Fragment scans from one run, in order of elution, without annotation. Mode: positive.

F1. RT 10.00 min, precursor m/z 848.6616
peak_mz,INTENSITY
146.9754,0.016
216.9238,0.018
218.9301,0.016
251.0624,0.018
465.3928,0.016
523.8365,0.018
544.2203,0.020
544.2750,0.019
664.5314,0.018
778.6016,0.018
848.6516,1.000

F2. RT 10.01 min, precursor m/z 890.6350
peak_mz,INTENSITY
164.9227,0.086
822.6442,1.000
823.6494,0.488
824.4898,0.072
824.5681,0.056
824.6619,0.139
825.5007,0.096
825.6622,0.060
844.6271,0.040

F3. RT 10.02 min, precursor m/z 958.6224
peak_mz,INTENSITY
158.9621,0.045
164.9234,0.113
226.9510,0.113
822.4904,0.062
822.5349,0.143
822.6429,1.000
823.6503,0.661
824.4812,0.099
824.5247,0.094
824.6289,0.097
825.5134,0.075
825.6306,0.052

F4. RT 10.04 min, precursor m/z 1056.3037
peak_mz,INTENSITY
167.0549,0.238
225.0437,0.296
239.0957,0.783
240.0994,0.192
299.0627,0.721
300.0613,0.187
301.0540,0.156
355.0692,1.000
356.0695,0.413
357.0682,0.171
359.0275,0.423
360.0328,0.175
373.0814,0.196
429.0853,0.293

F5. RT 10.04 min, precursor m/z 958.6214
peak_mz,INTENSITY
226.9564,0.060
822.4781,0.054
822.6471,1.000
823.5079,0.055
823.6530,0.536
824.4889,0.064
824.5172,0.094
824.6281,0.156
825.4827,0.060
825.6467,0.085

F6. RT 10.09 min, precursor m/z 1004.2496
peak_mz,INTENSITY
299.0622,0.197
301.0601,0.102
355.0698,0.347
356.0701,0.277
357.0649,0.265
359.0262,0.205
360.0275,0.122
361.0255,0.105
371.0983,0.157
372.1011,0.124
373.0901,0.146
429.0860,0.114
431.0892,0.140
1004.2463,1.000

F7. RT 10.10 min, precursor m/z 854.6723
peak_mz,INTENSITY
164.9286,0.027
167.0228,0.026
184.0734,0.025
216.9101,0.034
218.9098,0.030
226.9517,0.028
373.0934,0.033
502.3267,0.026
632.5597,0.041
664.5911,0.026
839.7172,0.026
850.6689,0.035
851.6669,0.080
854.6690,1.000

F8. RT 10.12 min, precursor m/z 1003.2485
peak_mz,INTENSITY
285.0107,0.178
299.0605,0.448
355.0686,0.734
356.0697,0.519
357.0677,0.352
359.0273,0.410
360.0292,0.260
371.0979,0.302
372.1027,0.268
373.0909,0.294
429.0884,0.277
430.0854,0.224
431.0876,0.174
1003.2416,1.000

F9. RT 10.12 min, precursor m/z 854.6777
peak_mz,INTENSITY
147.1142,0.024
216.9211,0.023
226.9111,0.023
226.9444,0.031
362.0352,0.021
426.3179,0.020
685.2998,0.025
852.5510,0.024
854.6703,1.000

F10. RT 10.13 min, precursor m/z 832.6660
peak_mz,INTENSITY
158.9646,0.039
167.0486,0.051
226.9219,0.041
239.0968,0.054
282.2830,0.105
299.0638,0.054
300.2932,0.052
359.0338,0.044
392.9236,0.057
632.5605,0.066
652.6272,0.156
653.5966,0.056
670.6299,0.039
832.6627,1.000

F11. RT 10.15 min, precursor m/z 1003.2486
peak_mz,INTENSITY
167.0597,0.240
223.0677,0.246
299.0646,0.478
300.0621,0.225
355.0692,1.000
356.0689,0.683
357.0669,0.553
359.0264,0.476
360.0304,0.378
361.0154,0.275
371.0952,0.284
373.0823,0.441
429.0848,0.318
1003.2438,0.966

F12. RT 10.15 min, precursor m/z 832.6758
peak_mz,INTENSITY
158.9646,0.065
173.0822,0.025
264.2717,0.042
282.2812,0.061
283.2903,0.026
300.2890,0.028
355.0771,0.026
507.0892,0.028
632.5676,0.056
634.5925,0.032
652.6192,0.077
653.6130,0.029
670.6291,0.026
832.6696,1.000

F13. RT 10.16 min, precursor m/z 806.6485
peak_mz,INTENSITY
146.9908,0.061
148.0090,0.035
158.9720,0.038
176.0739,0.029
184.0719,0.030
226.9542,0.083
252.2780,0.060
264.2698,0.194
626.6053,0.030
667.5771,0.030
792.6597,0.035
806.6451,1.000

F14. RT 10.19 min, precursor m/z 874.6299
peak_mz,INTENSITY
158.9506,0.052
158.9660,0.073
226.9536,0.225
602.5358,0.056
804.4818,0.072
806.4581,0.071
806.6507,1.000
807.5557,0.094
807.6520,0.483
808.5789,0.054
808.6268,0.132
808.6661,0.166
829.6330,0.058
871.6519,0.055

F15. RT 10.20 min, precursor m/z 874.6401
peak_mz,INTENSITY
158.9662,0.100
226.9498,0.170
602.5430,0.091
806.4366,0.057
806.6497,1.000
807.4559,0.072
807.5477,0.096
807.6482,0.526
808.6481,0.207
809.6575,0.041
828.6283,0.063

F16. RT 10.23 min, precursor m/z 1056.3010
peak_mz,INTENSITY
167.0563,0.394
225.0430,0.326
239.0934,0.813
240.0982,0.228
299.0632,0.982
300.0534,0.266
301.0552,0.309
355.0692,1.000
356.0682,0.449
357.0647,0.202
359.0269,0.447
415.0372,0.290
429.0913,0.402
503.0969,0.244

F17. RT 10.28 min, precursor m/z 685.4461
peak_mz,INTENSITY
104.1050,0.081
239.0578,0.098
239.0928,0.086
299.0577,0.089
355.0634,0.136
359.0327,0.154
360.0171,0.081
364.3371,0.134
406.3777,0.144
617.5039,0.090
654.6393,0.278
655.6292,0.255
656.6459,0.102
685.4359,1.000

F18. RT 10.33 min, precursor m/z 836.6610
peak_mz,INTENSITY
119.0833,0.035
146.9792,0.044
158.9564,0.044
226.9172,0.042
226.9529,0.144
228.9394,0.036
264.2690,0.066
357.0597,0.053
704.6027,0.126
705.6407,0.037
832.6543,0.079
833.5416,0.039
833.6748,0.119
836.6569,1.000

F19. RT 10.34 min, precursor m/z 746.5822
peak_mz,INTENSITY
158.9674,0.050
226.9558,0.073
270.9679,0.081
302.8992,0.045
355.1170,0.046
402.2958,0.046
438.3770,0.068
544.2448,0.048
678.5014,0.168
678.5946,1.000
679.4953,0.069
679.6011,0.557
680.5860,0.147
684.5635,0.051

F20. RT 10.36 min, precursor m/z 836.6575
peak_mz,INTENSITY
184.0726,0.025
226.9513,0.060
264.2729,0.025
294.9413,0.026
300.9982,0.030
355.0674,0.044
704.5964,0.069
720.5325,0.024
832.6650,0.079
833.6344,0.050
833.6836,0.040
834.6396,0.054
834.6906,0.040
836.6600,1.000

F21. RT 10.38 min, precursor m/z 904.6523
peak_mz,INTENSITY
158.9643,0.067
164.9244,0.080
226.9540,0.172
299.0592,0.065
355.0721,0.161
359.0287,0.075
836.4925,0.100
836.6553,1.000
837.6072,0.176
837.6678,0.394
838.6144,0.082
838.6681,0.303
840.6609,0.061
858.6572,0.066

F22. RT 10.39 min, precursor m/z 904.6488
peak_mz,INTENSITY
226.9501,0.108
299.0540,0.066
355.0663,0.152
371.0875,0.055
678.5892,0.065
704.6254,0.062
836.4815,0.078
836.6653,1.000
837.5385,0.098
837.5956,0.193
837.6682,0.656
838.5887,0.074
838.6577,0.160
839.6602,0.079

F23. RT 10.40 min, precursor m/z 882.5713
peak_mz,INTENSITY
148.9112,0.063
158.9295,0.064
158.9669,1.000
226.9494,0.916
265.9693,0.053
678.5409,0.227
678.5974,0.616
679.6095,0.236
680.6157,0.090
822.6558,0.066
825.6483,0.056

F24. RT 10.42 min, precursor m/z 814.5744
peak_mz,INTENSITY
264.2679,0.170
678.6002,1.000
679.6026,0.404
680.6064,0.124

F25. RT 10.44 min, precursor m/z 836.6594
peak_mz,INTENSITY
176.0630,0.008
187.9980,0.008
226.9526,0.024
286.9959,0.008
357.0337,0.009
367.2174,0.010
484.3148,0.016
641.3859,0.008
704.5837,0.010
704.6223,0.014
705.6124,0.009
834.6519,0.018
834.6870,0.020
836.6578,1.000

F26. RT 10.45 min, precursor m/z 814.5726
peak_mz,INTENSITY
252.2616,0.062
264.2716,0.297
265.2704,0.100
616.6135,0.067
634.6055,0.047
678.4573,0.041
678.5974,1.000
679.5993,0.410
680.6054,0.067

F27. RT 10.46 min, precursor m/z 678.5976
peak_mz,INTENSITY
201.0210,0.045
226.9600,0.076
273.0311,0.044
364.9658,0.043
369.0388,0.050
394.3758,0.056
495.2860,0.045
545.2590,0.064
551.3481,0.051
595.9958,0.051
676.5372,0.058
678.6011,1.000

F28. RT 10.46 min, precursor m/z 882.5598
peak_mz,INTENSITY
158.9673,1.000
209.1300,0.045
226.9525,0.802
270.9784,0.061
413.1905,0.053
613.0396,0.043
646.5807,0.094
678.6007,0.478
679.6070,0.227
826.9430,0.045

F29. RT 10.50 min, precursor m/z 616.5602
peak_mz,INTENSITY
135.0049,0.046
172.0260,0.047
616.5588,1.000

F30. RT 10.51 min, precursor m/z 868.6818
peak_mz,INTENSITY
158.9693,0.092
226.9302,0.050
226.9560,0.119
240.1522,0.059
270.9455,0.062
798.5009,0.057
868.6821,1.000

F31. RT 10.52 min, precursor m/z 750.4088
peak_mz,INTENSITY
616.5613,0.665
617.5640,0.186
678.5555,0.075
678.6031,0.122
679.5641,0.105
679.6049,0.154
693.3467,0.046
709.3776,1.000
710.2803,0.052
710.3824,0.516
711.3769,0.518
712.3848,0.232
750.4128,0.070

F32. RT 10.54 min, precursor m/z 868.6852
peak_mz,INTENSITY
167.0616,0.063
226.9475,0.118
866.6459,0.049
868.6885,1.000

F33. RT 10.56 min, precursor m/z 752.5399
peak_mz,INTENSITY
616.5617,1.000
617.4770,0.056
617.5656,0.422
618.5311,0.068
618.5673,0.075
709.3843,0.411
710.3823,0.209
711.3821,0.264
712.3850,0.110

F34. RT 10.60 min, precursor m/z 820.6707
peak_mz,INTENSITY
158.9393,0.066
158.9658,0.451
176.9754,0.062
226.9496,0.363
228.9547,0.038
361.0122,0.055
616.5016,0.084
616.5539,0.308
617.5073,0.078
617.5721,0.166
618.5681,0.036
668.6032,0.053
818.6536,0.040
820.6644,1.000

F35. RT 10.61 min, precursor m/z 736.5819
peak_mz,INTENSITY
226.9591,0.064
668.5934,1.000
669.4758,0.041
669.5958,0.563
670.6025,0.159
734.6452,0.045

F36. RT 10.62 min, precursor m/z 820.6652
peak_mz,INTENSITY
107.9692,0.039
158.9670,0.342
226.9504,0.193
284.8956,0.034
321.2385,0.028
355.0674,0.028
616.5591,0.237
617.5684,0.086
658.6077,0.032
668.5543,0.039
668.6024,0.044
820.6646,1.000

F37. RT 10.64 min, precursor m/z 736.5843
peak_mz,INTENSITY
135.0097,0.058
158.9690,0.080
167.0626,0.043
226.9478,0.106
650.5997,0.048
668.4056,0.078
668.4857,0.109
668.5344,0.168
668.5964,1.000
669.5988,0.561
670.5818,0.121
670.6031,0.137
691.5323,0.042
692.5011,0.053

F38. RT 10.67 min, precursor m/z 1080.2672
peak_mz,INTENSITY
299.0617,0.083
355.0677,0.134
356.0716,0.151
357.0658,0.162
361.0314,0.088
371.0981,0.075
372.0919,0.075
373.0968,0.110
374.0957,0.134
431.0843,0.082
1077.2711,0.766
1078.1099,0.076
1078.2633,1.000
1080.2671,0.670

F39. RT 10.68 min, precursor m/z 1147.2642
peak_mz,INTENSITY
467.1002,0.372
541.1225,1.000
542.1176,0.575
543.1212,0.422
581.1192,0.266
615.1391,0.301
616.1390,0.295
617.1257,0.235
655.1291,0.238
1077.2775,0.437
1078.2440,0.390
1079.2609,0.363
1080.2129,0.179
1080.2926,0.170

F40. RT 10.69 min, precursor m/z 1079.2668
peak_mz,INTENSITY
226.9513,0.273
299.0627,0.360
300.0572,0.174
355.0668,0.486
356.0699,0.288
357.0676,0.463
359.0320,0.202
371.0986,0.319
372.1051,0.217
373.1024,0.364
374.0934,0.265
431.0923,0.186
1077.2725,1.000
1079.2635,0.980

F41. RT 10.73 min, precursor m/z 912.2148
peak_mz,INTENSITY
167.0595,0.403
225.0460,0.633
239.0974,0.860
299.0537,0.627
301.0593,0.389
355.0685,1.000
356.0681,0.529
357.0660,0.597
359.0237,0.573
360.0328,0.553
361.0249,0.513
429.0870,0.406
431.0806,0.607
912.2269,0.656

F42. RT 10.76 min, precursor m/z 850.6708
peak_mz,INTENSITY
226.9549,0.072
356.0077,0.040
357.0663,0.050
373.0879,0.047
526.2321,0.049
526.2708,0.060
686.6083,0.040
754.4464,0.040
847.6838,0.038
850.6734,1.000

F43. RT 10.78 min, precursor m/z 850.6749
peak_mz,INTENSITY
158.9489,0.039
225.0491,0.038
265.2560,0.036
283.2783,0.052
300.0117,0.037
526.2607,0.082
680.4908,0.033
848.6298,0.040
848.6689,0.033
850.6793,1.000

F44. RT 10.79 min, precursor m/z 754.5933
peak_mz,INTENSITY
135.0089,0.047
616.5581,0.152
617.5705,0.089
618.5848,0.109
686.6061,1.000
687.4546,0.047
687.6090,0.646
688.5373,0.084
688.6089,0.176
689.6196,0.051
711.3708,0.098

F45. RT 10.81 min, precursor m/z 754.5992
peak_mz,INTENSITY
616.5114,0.049
616.5637,0.221
617.5625,0.068
618.5759,0.059
619.5885,0.056
686.4407,0.063
686.6123,1.000
687.5480,0.068
687.6115,0.393
688.6066,0.216
689.6270,0.124
711.3795,0.072
712.3901,0.049

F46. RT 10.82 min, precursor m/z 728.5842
peak_mz,INTENSITY
660.4462,0.070
660.5928,1.000
661.5984,0.359
662.6120,0.274
663.6077,0.045
682.5457,0.043
685.4369,0.123
686.4265,0.045

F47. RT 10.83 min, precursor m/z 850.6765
peak_mz,INTENSITY
292.2589,0.015
355.0671,0.015
358.0695,0.019
467.0985,0.014
484.3243,0.018
616.5446,0.014
667.6543,0.018
686.6284,0.018
719.5516,0.014
848.6490,0.026
850.6768,1.000

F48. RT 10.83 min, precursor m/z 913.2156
peak_mz,INTENSITY
167.0589,0.257
239.0932,0.510
240.0961,0.232
241.0924,0.336
299.0617,0.415
301.0597,0.295
355.0664,0.333
356.0683,0.319
357.0671,0.437
358.0622,0.259
359.0319,0.287
361.0249,0.411
911.2207,1.000
913.2249,0.924

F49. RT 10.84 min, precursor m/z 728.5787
peak_mz,INTENSITY
660.3695,0.042
660.4426,0.041
660.5887,1.000
661.4709,0.080
661.5914,0.388
662.6034,0.166
663.5922,0.049
682.5826,0.059
683.5541,0.040
685.4417,0.053

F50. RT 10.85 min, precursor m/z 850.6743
peak_mz,INTENSITY
148.9906,0.010
167.0567,0.011
202.0190,0.011
283.1932,0.010
289.0486,0.010
348.2136,0.011
373.0798,0.013
413.1834,0.010
484.3263,0.016
512.2975,0.015
526.2456,0.022
686.6068,0.010
688.6103,0.015
850.6742,1.000

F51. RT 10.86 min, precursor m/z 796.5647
peak_mz,INTENSITY
660.4627,0.049
660.5891,1.000
661.5895,0.354
662.5987,0.233
663.5452,0.042
663.6072,0.067

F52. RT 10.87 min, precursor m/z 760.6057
peak_mz,INTENSITY
184.0800,0.080
225.0341,0.057
299.0600,0.054
355.0644,0.071
359.0298,0.053
361.0349,0.043
687.6497,0.041
688.5755,0.059
688.6143,0.084
689.6209,0.061
692.6085,1.000
693.5318,0.123
693.6096,0.443
694.6182,0.102

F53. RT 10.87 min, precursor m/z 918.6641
peak_mz,INTENSITY
213.0093,0.043
693.6245,0.045
850.5098,0.049
850.6732,1.000
851.6100,0.199
851.6780,0.523
852.6733,0.192
872.6751,0.069
873.6266,0.041
914.2136,0.126
915.1124,0.057
915.2146,0.175
916.0878,0.073
916.2158,0.089

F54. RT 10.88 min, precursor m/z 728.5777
peak_mz,INTENSITY
660.5812,1.000
661.5909,0.408
662.5989,0.349
663.6031,0.060
682.5537,0.052
685.4289,0.062

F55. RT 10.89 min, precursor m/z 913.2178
peak_mz,INTENSITY
225.0401,0.259
239.0950,0.731
240.0979,0.355
241.0920,0.265
355.0649,0.310
356.0656,0.265
357.0699,0.419
358.0635,0.321
359.0326,0.359
361.0240,0.292
430.0848,0.371
431.0861,0.361
911.2102,1.000
913.2090,0.577

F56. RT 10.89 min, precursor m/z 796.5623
peak_mz,INTENSITY
660.3386,0.049
660.4038,0.056
660.5875,1.000
661.5057,0.184
661.5916,0.553
662.5966,0.353
663.5685,0.040
663.6069,0.079

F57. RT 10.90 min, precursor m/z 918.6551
peak_mz,INTENSITY
165.0220,0.048
850.4694,0.119
850.6622,1.000
851.5252,0.042
851.5667,0.080
851.6746,0.599
852.6884,0.229
853.7091,0.074
872.6671,0.052
914.1556,0.058
914.2201,0.045
915.1127,0.062
915.2172,0.125
916.2083,0.061

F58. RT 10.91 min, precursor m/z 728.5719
peak_mz,INTENSITY
660.5837,1.000
661.5896,0.508
662.6018,0.280
663.6026,0.088
685.4437,0.041

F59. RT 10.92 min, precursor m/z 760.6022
peak_mz,INTENSITY
149.0437,0.110
167.0575,0.242
225.0448,0.296
239.0936,0.327
281.0482,0.107
299.0603,0.606
300.0527,0.123
355.0576,0.206
359.0253,0.176
415.0229,0.128
692.5350,0.104
692.6119,1.000
693.6066,0.248
694.6174,0.135

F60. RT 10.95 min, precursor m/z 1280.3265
peak_mz,INTENSITY
299.0608,0.517
355.0652,1.000
356.0712,0.359
357.0655,0.224
359.0273,0.323
371.0972,0.987
372.0965,0.322
373.0869,0.431
429.0841,0.520
430.0828,0.270
431.0836,0.160
445.1070,0.410
446.1153,0.186
447.1087,0.148

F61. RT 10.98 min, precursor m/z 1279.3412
peak_mz,INTENSITY
223.0644,0.214
299.0643,0.379
355.0713,0.845
356.0696,0.170
357.0735,0.173
359.0310,0.357
371.1000,1.000
372.0988,0.490
373.0942,0.337
429.0865,0.397
430.0778,0.127
431.0921,0.141
445.1173,0.348
446.1286,0.142

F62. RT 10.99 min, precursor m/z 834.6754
peak_mz,INTENSITY
158.9680,0.123
226.9539,0.114
264.8934,0.038
301.0693,0.040
355.0742,0.061
359.1732,0.039
630.5203,0.055
630.5896,0.048
834.6764,1.000

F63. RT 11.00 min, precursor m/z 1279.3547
peak_mz,INTENSITY
299.0537,0.413
300.0615,0.163
355.0651,1.000
356.0662,0.263
357.0620,0.262
359.0245,0.220
371.0987,0.903
372.0995,0.380
373.0746,0.226
429.0894,0.467
430.0842,0.168
431.0777,0.164
445.1170,0.328
446.1264,0.148

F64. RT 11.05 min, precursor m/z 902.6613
peak_mz,INTENSITY
167.0568,0.355
225.0424,0.493
239.0959,0.935
285.0121,0.282
299.0598,0.671
355.0692,0.898
359.0269,0.857
360.0182,0.207
373.0758,0.234
429.0922,0.444
834.5767,0.201
834.6785,1.000
835.6830,0.419
836.6504,0.264

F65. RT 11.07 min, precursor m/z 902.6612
peak_mz,INTENSITY
167.0572,0.309
225.0410,0.322
239.0946,0.640
284.9969,0.189
295.1019,0.121
299.0621,0.389
355.0679,0.737
359.0244,0.764
373.0719,0.161
429.0872,0.673
834.6779,1.000
835.5916,0.187
835.6773,0.565
836.6611,0.162

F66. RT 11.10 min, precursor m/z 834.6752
peak_mz,INTENSITY
158.9723,0.021
203.0568,0.016
226.9378,0.025
226.9577,0.053
379.2047,0.015
631.5775,0.019
673.5929,0.020
816.6068,0.015
830.8171,0.018
834.6786,1.000

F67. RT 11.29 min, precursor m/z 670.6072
peak_mz,INTENSITY
222.0942,0.049
269.0949,0.047
295.0257,0.060
670.6057,1.000

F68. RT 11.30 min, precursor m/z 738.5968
peak_mz,INTENSITY
167.0523,0.114
225.0464,0.063
367.2409,0.352
368.2505,0.162
669.6068,0.068
670.6070,1.000
671.5652,0.163
671.6171,0.500
672.6522,0.072
673.6009,0.092
674.5923,0.241
735.5551,0.092
735.5929,0.163
736.5840,0.154

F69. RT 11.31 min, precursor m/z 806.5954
peak_mz,INTENSITY
367.2425,0.076
670.4589,0.049
670.4971,0.100
670.6051,1.000
671.6198,0.480
672.5951,0.114
672.6309,0.164
674.5997,0.327
675.6022,0.055
735.5535,0.059
736.5467,0.063
804.4742,0.124

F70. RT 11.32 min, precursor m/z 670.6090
peak_mz,INTENSITY
135.0039,0.026
273.1304,0.023
667.4047,0.023
668.5754,0.040
670.6068,1.000

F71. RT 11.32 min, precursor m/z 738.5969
peak_mz,INTENSITY
367.2461,0.175
368.2551,0.042
670.4818,0.069
670.6083,1.000
671.4359,0.048
671.5134,0.052
671.6127,0.509
672.6193,0.155
674.6041,0.250
735.5703,0.054
736.5875,0.053

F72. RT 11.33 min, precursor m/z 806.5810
peak_mz,INTENSITY
184.0778,0.089
670.4594,0.124
670.6116,1.000
671.5311,0.073
671.6111,0.634
672.6051,0.174
673.5869,0.048
674.5350,0.151
674.6031,0.298
675.6122,0.082
735.5850,0.134
736.5796,0.051

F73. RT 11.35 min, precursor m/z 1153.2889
peak_mz,INTENSITY
299.0624,0.290
300.0663,0.272
301.0608,0.279
355.0702,0.893
356.0676,0.580
357.0705,0.526
359.0331,0.372
360.0355,0.284
371.0989,0.586
372.1011,0.467
373.0835,0.568
429.0845,0.355
1151.2776,0.838
1153.2817,1.000

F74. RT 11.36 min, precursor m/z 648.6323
peak_mz,INTENSITY
252.2573,0.107
264.2682,1.000
265.2716,0.179
266.2676,0.078
282.2755,0.151
645.5724,0.054
645.6090,0.089
646.5996,0.052

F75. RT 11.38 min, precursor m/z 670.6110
peak_mz,INTENSITY
115.9716,0.010
225.0454,0.013
640.6104,0.011
670.6083,1.000

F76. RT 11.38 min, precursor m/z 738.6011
peak_mz,INTENSITY
670.6107,1.000
671.6126,0.434
672.6157,0.098
674.6049,0.223

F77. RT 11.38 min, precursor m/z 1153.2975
peak_mz,INTENSITY
223.0653,0.392
299.0582,0.578
355.0657,1.000
356.0707,0.666
357.0673,0.687
359.0266,0.401
361.0239,0.312
371.0993,0.619
372.1006,0.427
373.0887,0.571
429.0846,0.332
431.0888,0.381
1151.2889,0.795
1153.2830,0.716

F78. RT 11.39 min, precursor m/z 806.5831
peak_mz,INTENSITY
670.6107,1.000
671.5179,0.080
671.6051,0.485
672.6229,0.104
674.6044,0.215
675.5825,0.040

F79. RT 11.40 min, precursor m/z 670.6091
peak_mz,INTENSITY
167.0571,0.006
358.9549,0.007
667.4103,0.008
670.6088,1.000

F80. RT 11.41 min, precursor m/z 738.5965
peak_mz,INTENSITY
670.6058,1.000
671.6130,0.533
672.6154,0.108
674.6133,0.163

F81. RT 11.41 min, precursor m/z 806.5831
peak_mz,INTENSITY
670.4113,0.044
670.4647,0.065
670.6105,1.000
671.5146,0.062
671.6121,0.386
672.6166,0.110
674.5228,0.042
674.6053,0.101
675.5938,0.049

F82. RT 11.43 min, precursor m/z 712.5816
peak_mz,INTENSITY
644.4380,0.089
644.5878,1.000
645.5504,0.216
645.6042,0.487
646.5952,0.143

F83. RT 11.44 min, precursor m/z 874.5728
peak_mz,INTENSITY
158.0202,0.052
158.9670,1.000
159.9533,0.049
226.9505,0.453
227.9673,0.099
230.0106,0.049
590.2214,0.046
670.6053,0.286
671.6207,0.262
672.6104,0.047
674.5394,0.078
674.6065,0.072

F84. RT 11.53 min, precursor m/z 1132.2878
peak_mz,INTENSITY
225.0432,0.146
297.0759,0.143
299.0624,0.398
300.0508,0.167
355.0679,1.000
356.0659,0.486
357.0650,0.244
359.0241,0.566
371.0980,0.565
372.0894,0.171
373.0767,0.321
429.0785,0.406
431.0885,0.174
445.1139,0.240

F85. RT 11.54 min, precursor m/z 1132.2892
peak_mz,INTENSITY
223.0628,0.216
299.0611,0.405
300.0611,0.130
355.0614,1.000
356.0696,0.453
357.0686,0.253
359.0067,0.165
359.0330,0.342
360.0217,0.139
371.0935,0.570
372.0978,0.189
373.0802,0.271
429.0916,0.292
445.1111,0.311

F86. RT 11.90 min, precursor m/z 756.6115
peak_mz,INTENSITY
158.9664,0.068
240.0892,0.048
280.0855,0.055
299.0725,0.048
685.6143,0.086
686.6346,0.053
688.3408,0.049
688.6162,1.000
689.3450,0.067
689.5717,0.209
689.6199,0.298
690.6196,0.118
710.5866,0.048

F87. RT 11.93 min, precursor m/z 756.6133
peak_mz,INTENSITY
185.0870,0.046
200.9548,0.044
239.0907,0.061
677.0062,0.046
688.4163,0.048
688.4913,0.070
688.5468,0.205
688.6282,1.000
689.5308,0.075
689.6348,0.490
690.6197,0.143
692.6238,0.051
712.6402,0.057

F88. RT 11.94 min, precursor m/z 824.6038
peak_mz,INTENSITY
217.0882,0.051
688.6339,1.000
689.4111,0.052
689.5206,0.095
689.6315,0.461
690.5193,0.067
690.6505,0.292
691.6046,0.095
766.6394,0.052

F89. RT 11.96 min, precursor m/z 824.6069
peak_mz,INTENSITY
184.0399,0.043
204.9921,0.059
450.9786,0.043
483.2480,0.045
526.2664,0.044
574.4883,0.044
685.6498,0.062
688.6302,1.000
689.6202,0.449
690.5600,0.066
690.6302,0.155
691.6374,0.077
710.5505,0.044

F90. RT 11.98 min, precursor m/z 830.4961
peak_mz,INTENSITY
167.0589,0.092
225.0478,0.064
239.0878,0.072
285.0172,0.073
299.0652,0.154
324.9312,0.056
355.0715,0.159
359.0331,0.093
429.0812,0.057
526.2522,1.000
527.2592,0.266
528.2424,0.121
690.6507,0.088
830.4940,0.703

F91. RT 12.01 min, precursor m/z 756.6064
peak_mz,INTENSITY
344.2536,0.062
685.6227,0.055
688.6245,1.000
689.6235,0.455
690.6307,0.242
691.6384,0.087
710.6230,0.059

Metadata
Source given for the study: animalia
Acquired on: maXis
Preparation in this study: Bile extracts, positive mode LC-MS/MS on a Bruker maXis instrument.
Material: bile
Method: positive mode LC-MS/MS, maXis
Project: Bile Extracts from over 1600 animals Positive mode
